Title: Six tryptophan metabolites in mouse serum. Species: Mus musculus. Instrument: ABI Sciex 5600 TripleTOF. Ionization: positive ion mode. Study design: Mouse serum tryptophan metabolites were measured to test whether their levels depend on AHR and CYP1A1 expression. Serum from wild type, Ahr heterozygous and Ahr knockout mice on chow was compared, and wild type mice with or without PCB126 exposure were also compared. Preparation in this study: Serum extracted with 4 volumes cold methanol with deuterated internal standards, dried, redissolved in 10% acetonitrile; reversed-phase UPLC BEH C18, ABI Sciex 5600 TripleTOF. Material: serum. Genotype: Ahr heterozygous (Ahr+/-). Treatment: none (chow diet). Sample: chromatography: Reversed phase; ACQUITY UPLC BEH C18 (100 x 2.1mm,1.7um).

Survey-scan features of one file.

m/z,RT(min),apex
674.4397,15.37,1.6e3
878.5360,15.37,1.3e3
772.6145,15.37,1.1e3
852.5482,15.37,1.1e3
764.5588,15.37,9.7e2
787.5958,15.37,6.3e2
860.5350,15.37,6.0e2
911.5275,15.37,5.9e2
533.3553,15.37,5.2e2
228.1960,15.37,3.4e2
594.4475,15.41,1.2e3
704.4479,15.41,6.7e2
871.8856,15.41,6.6e2
840.6382,15.41,5.7e2
825.6117,15.41,5.1e2
678.4735,15.41,3.1e2
281.6619,15.45,2.0e3
311.1616,15.45,1.8e3
738.4458,15.45,1.5e3
732.4884,15.45,6.2e2
705.4550,15.45,5.9e2
776.5582,15.45,5.4e2
905.5637,15.45,5.0e2
797.5426,15.45,4.5e2
680.4222,15.50,2.0e3
837.6718,15.50,1.9e3
622.4036,15.50,1.8e3
740.5547,15.50,1.8e3
719.5672,15.50,1.7e3
409.7523,15.50,1.2e3
385.3332,15.50,1.2e3
599.5043,15.50,1.1e3
686.4329,15.50,1.0e3
83.9964,15.50,9.9e2
774.5581,15.50,9.6e2
910.5363,15.50,9.2e2
900.5207,15.50,9.1e2
435.8068,15.50,9.0e2
391.3313,15.50,8.6e2
617.4103,15.50,7.5e2
826.6345,15.50,7.5e2
381.3510,15.50,7.2e2
371.2630,15.50,6.7e2
860.6083,15.50,6.4e2
840.5676,15.50,6.3e2
754.5248,15.50,4.8e2
467.3709,15.50,3.1e2
791.6207,15.54,2.1e3
478.3282,15.54,2.0e3
870.5339,15.54,1.7e3
730.5707,15.54,1.6e3
809.5129,15.54,1.6e3
760.5823,15.54,1.5e3
836.6687,15.54,1.4e3
904.5479,15.54,1.3e3
798.5644,15.54,1.1e3
888.5516,15.54,1.0e3
768.5474,15.54,9.3e2
663.4492,15.54,9.0e2
391.2842,15.54,7.6e2
745.5546,15.54,6.8e2
476.3113,15.54,6.5e2
718.4641,15.54,6.0e2
521.3423,15.54,5.7e2
787.6056,15.54,5.6e2
809.6482,15.54,4.9e2
822.5491,15.58,8.3e2
825.5676,15.58,5.4e2
818.5561,15.58,4.7e2
419.7406,15.63,8.2e2
902.4556,15.63,6.6e2
422.7663,15.63,5.0e2
532.3532,15.67,1.3e3
418.7404,15.67,1.3e3
812.5403,15.67,1.1e3
407.8469,15.67,1.1e3
816.5946,15.67,8.7e2
846.5472,15.67,8.4e2
835.6022,15.67,6.9e2
822.5956,15.67,6.1e2
845.5376,15.67,4.9e2
627.5293,15.67,4.2e2
746.5584,15.67,3.7e2
429.3183,15.71,1.9e3
385.2919,15.71,1.8e3
570.2788,15.71,8.9e2
473.3465,15.71,7.8e2
796.7571,15.71,6.3e2
468.3877,15.71,5.8e2
359.1485,15.71,5.4e2
773.5486,15.76,5.8e2
445.3677,15.76,5.5e2
864.4699,15.76,5.3e2
543.8457,15.84,2.4e3
550.8254,15.89,1.7e3
289.6481,15.89,7.5e2
311.6622,15.93,2.4e3
546.2803,15.93,1.8e3
759.5692,15.93,1.2e3
497.3397,15.93,9.8e2
868.5279,15.97,2.2e3
798.5523,15.97,1.8e3
764.5243,15.97,1.8e3
385.3359,15.97,1.5e3
84.9943,15.97,7.8e2
660.4174,16.02,9.8e2
436.3034,16.02,7.3e2
407.3443,16.06,2.2e3
511.3079,16.06,5.1e2
840.6401,16.06,4.7e2
383.3303,16.10,2.0e3
347.1955,16.10,1.3e3
763.6024,16.10,1.1e3
487.2970,16.10,6.8e2
435.8068,16.10,5.2e2
798.6349,16.10,4.9e2
835.6018,16.10,4.3e2
826.6042,16.10,3.4e2
398.8416,16.15,2.4e3
822.5956,16.15,2.2e3
774.5561,16.15,2.1e3
824.6086,16.15,2.0e3
870.5441,16.15,2.0e3
902.5363,16.15,1.9e3
509.2782,16.15,1.4e3
717.5843,16.15,1.3e3
864.5583,16.15,1.2e3
838.5609,16.15,1.1e3
725.5527,16.15,1.1e3
741.5524,16.15,1.1e3
727.5722,16.15,9.9e2
854.6446,16.15,9.7e2
809.6495,16.15,9.4e2
319.1609,16.15,9.3e2
910.5275,16.15,8.9e2
796.7592,16.15,8.8e2
764.5581,16.15,8.7e2
583.3234,16.15,8.0e2
441.3367,16.15,7.7e2
860.6082,16.15,6.8e2
849.5682,16.15,6.4e2
847.5451,16.15,6.4e2
409.7528,16.15,6.3e2
892.5335,16.15,5.5e2
570.2820,16.15,5.3e2
393.7539,16.15,5.1e2
845.5369,16.15,4.8e2
862.5497,16.15,4.3e2
837.6173,16.19,1.4e3
617.5093,16.19,1.3e3
122.0955,16.19,1.3e3
872.5573,16.19,1.2e3
738.5035,16.19,1.1e3
533.3563,16.19,1.1e3
902.4570,16.19,1.0e3
335.1231,16.19,9.2e2
739.5091,16.19,9.2e2
213.1096,16.19,3.9e2
408.3480,16.19,3.4e2
853.6442,16.23,8.3e2
827.6244,16.23,8.1e2
427.3232,16.23,7.4e2
850.5807,16.23,6.7e2
855.5546,16.23,4.8e2
467.3718,16.23,3.7e2
904.5561,16.27,5.2e2
60.0441,16.27,5.0e2
827.5903,16.27,3.9e2
261.2212,16.32,1.9e3
827.5351,16.32,7.1e2
493.3014,16.32,3.0e2
818.5570,16.36,2.0e3
711.5381,16.36,1.3e3
361.2736,16.36,8.1e2
820.5756,16.36,6.9e2
718.5788,16.36,6.8e2
350.2937,16.36,4.0e2
612.6049,16.36,3.0e2
666.4267,16.36,3.0e2
311.2948,16.40,1.6e3
336.7786,16.40,1.1e3
435.3057,16.40,1.1e3
663.4444,16.40,9.6e2
927.7232,16.40,7.6e2
768.5459,16.40,7.5e2
353.2979,16.40,7.4e2
871.5489,16.40,7.3e2
773.6189,16.40,7.2e2
747.5664,16.40,6.5e2
773.5453,16.40,5.5e2
803.6149,16.40,5.3e2
422.7657,16.40,5.2e2
678.4347,16.40,3.5e2
876.5509,16.40,3.3e2
930.5661,16.40,2.9e2
184.0723,16.40,2.9e2
850.5233,16.40,2.4e2
283.2620,16.45,1.6e3
437.2876,16.45,1.4e3
478.3287,16.45,5.8e2
309.2777,16.45,5.4e2
293.2838,16.45,5.3e2
413.7843,16.45,5.0e2
896.5529,16.45,3.0e2
705.4783,16.49,1.5e3
469.3525,16.49,1.2e3
649.4165,16.49,1.2e3
403.3144,16.49,5.2e2
688.5520,16.49,4.7e2
880.5599,16.49,4.6e2
399.3088,16.49,3.5e2
824.5676,16.53,5.9e2
425.3041,16.62,1.8e3
265.2495,16.62,1.3e3
281.2455,16.62,1.2e3
685.4331,16.62,7.0e2
849.5649,16.62,5.9e2
864.6449,16.62,5.8e2
861.6094,16.62,2.6e2
865.5733,16.66,1.3e3
641.5086,16.66,1.2e3
847.5480,16.66,1.1e3
769.5890,16.66,9.8e2
663.4511,16.66,9.7e2
762.5036,16.66,9.4e2
764.6020,16.66,8.7e2
609.3910,16.66,8.7e2
775.5647,16.66,8.4e2
197.1195,16.66,8.1e2
576.3997,16.66,7.8e2
787.6024,16.66,7.8e2
682.5588,16.66,6.2e2
814.7965,16.66,6.1e2
608.3862,16.66,5.9e2
799.5637,16.66,5.0e2
385.8345,16.66,4.9e2
826.6301,16.66,4.7e2
414.2858,16.66,3.8e2
266.1722,16.66,3.7e2
497.3468,16.66,3.4e2
822.5560,16.71,8.6e2
351.2893,16.71,7.0e2
859.5341,16.71,6.4e2
796.5135,16.71,6.0e2
888.5574,16.71,5.3e2
704.4517,16.71,4.8e2
744.4845,16.71,4.6e2
663.4958,16.71,4.5e2
695.3071,16.71,4.5e2
911.5255,16.71,4.2e2
821.5539,16.71,3.8e2
603.5298,16.71,3.0e2
427.2821,16.75,2.3e3
229.2157,16.75,1.3e3
686.4372,16.75,1.1e3
678.4691,16.75,5.5e2
842.5762,16.75,3.6e2
786.6064,16.79,1.2e3
755.5384,16.79,6.3e2
502.3329,16.79,4.2e2
766.6521,16.79,4.2e2
840.5621,16.79,3.5e2
854.6432,16.79,2.8e2
764.6409,16.79,2.4e2
432.7510,16.79,2.1e2
487.3591,16.84,2.0e3
438.3783,16.84,9.7e2
466.4081,16.84,6.0e2
737.5574,16.84,5.9e2
575.4103,16.84,5.7e2
943.7181,16.84,5.3e2
864.5652,16.84,4.5e2
688.4507,16.84,4.4e2
378.3568,16.84,3.7e2
373.2728,16.84,3.5e2
521.3475,16.84,2.9e2
243.8832,16.84,2.5e2
385.3419,16.88,1.1e3
532.3540,16.88,8.0e2
422.3836,16.88,7.2e2
526.4304,16.88,4.9e2
126.9606,16.88,4.6e2
797.5357,16.88,4.5e2
570.4581,16.88,4.3e2
794.6825,16.88,3.8e2
880.5516,16.88,3.7e2
339.1809,16.88,3.5e2
623.3164,16.88,3.3e2
397.7529,16.88,3.3e2
901.6950,16.88,3.0e2
437.3013,16.88,2.6e2
453.3279,16.88,2.4e2
482.4050,16.92,8.8e2
531.3844,16.92,7.6e2
478.3250,16.92,6.1e2
738.5037,16.92,5.8e2
702.4624,16.92,5.0e2
510.4344,16.92,4.4e2
622.4061,16.97,1.6e3
478.3303,16.97,5.5e2
465.3758,16.97,4.9e2
902.5431,16.97,3.1e2
676.4507,17.01,9.3e2
355.0710,17.01,5.2e2
480.2793,17.01,3.8e2
773.6007,17.01,3.5e2
108.0801,17.01,2.2e2
406.7422,17.01,2.1e2
803.6005,17.05,5.7e2
256.2628,17.09,2.2e3
259.1693,17.14,2.1e3
787.6094,17.14,1.8e3
848.5629,17.14,1.7e3
754.5390,17.14,1.7e3
367.3363,17.14,1.7e3
640.4957,17.14,1.5e3
731.5753,17.14,1.5e3
824.6161,17.14,1.4e3
245.1531,17.14,1.4e3
835.5932,17.14,1.2e3
685.4314,17.14,8.6e2
721.5854,17.14,8.1e2
373.2712,17.14,7.2e2
497.3412,17.14,5.5e2
213.1095,17.14,4.6e2
373.2108,17.18,2.3e3
796.5430,17.18,2.3e3
371.3588,17.18,2.2e3
856.5738,17.18,2.1e3
760.5795,17.18,2.0e3
785.6243,17.18,1.9e3
800.6762,17.18,1.9e3
802.6261,17.18,1.8e3
868.5358,17.18,1.7e3
846.5462,17.18,1.7e3
341.3054,17.18,1.7e3
785.5784,17.18,1.6e3
430.3788,17.18,1.5e3
599.4977,17.18,1.4e3
163.1470,17.18,1.3e3
838.5554,17.18,1.3e3
287.1999,17.18,1.2e3
124.0864,17.18,1.2e3
860.6144,17.18,1.2e3
453.3330,17.18,1.1e3
266.1726,17.18,1.0e3
730.5323,17.18,8.9e2
899.6766,17.18,8.8e2
881.5110,17.18,8.7e2
747.5708,17.18,8.6e2
825.6088,17.18,8.4e2
577.5171,17.18,7.0e2
886.5463,17.18,6.5e2
432.2444,17.18,6.1e2
825.5116,17.18,4.2e2
776.5547,17.22,2.2e3
772.5458,17.22,2.2e3
871.8836,17.22,1.8e3
306.2497,17.22,1.8e3
250.1770,17.22,1.6e3
770.5906,17.22,1.5e3
705.5901,17.22,1.5e3
927.7127,17.22,1.3e3
583.3245,17.22,1.2e3
776.5179,17.22,1.2e3
343.2846,17.22,1.2e3
718.5745,17.22,1.2e3
882.5774,17.22,1.1e3
740.5574,17.22,9.9e2
469.3661,17.22,9.5e2
884.5205,17.22,8.7e2
804.6279,17.22,8.3e2
795.5926,17.22,8.2e2
498.2850,17.22,7.3e2
872.9442,17.22,6.5e2
353.1564,17.22,4.6e2
730.5711,17.27,2.1e3
687.5482,17.27,1.9e3
764.5233,17.27,1.3e3
823.5709,17.27,1.3e3
739.5076,17.27,1.1e3
83.9964,17.27,9.9e2
441.2086,17.27,8.0e2
817.5726,17.27,7.4e2
775.5654,17.27,7.1e2
772.5608,17.27,6.1e2
789.5622,17.27,4.7e2
760.5114,17.27,4.0e2
118.0852,17.27,3.0e2
354.1737,17.31,2.1e3
124.9638,17.31,9.4e2
907.5683,17.31,8.4e2
257.2374,17.31,7.7e2
199.1689,17.31,7.0e2
326.1545,17.31,5.9e2
195.1009,17.31,3.3e2
676.4532,17.35,8.5e2
886.5357,17.35,4.3e2
708.5141,17.40,5.7e2
689.5525,17.40,5.2e2
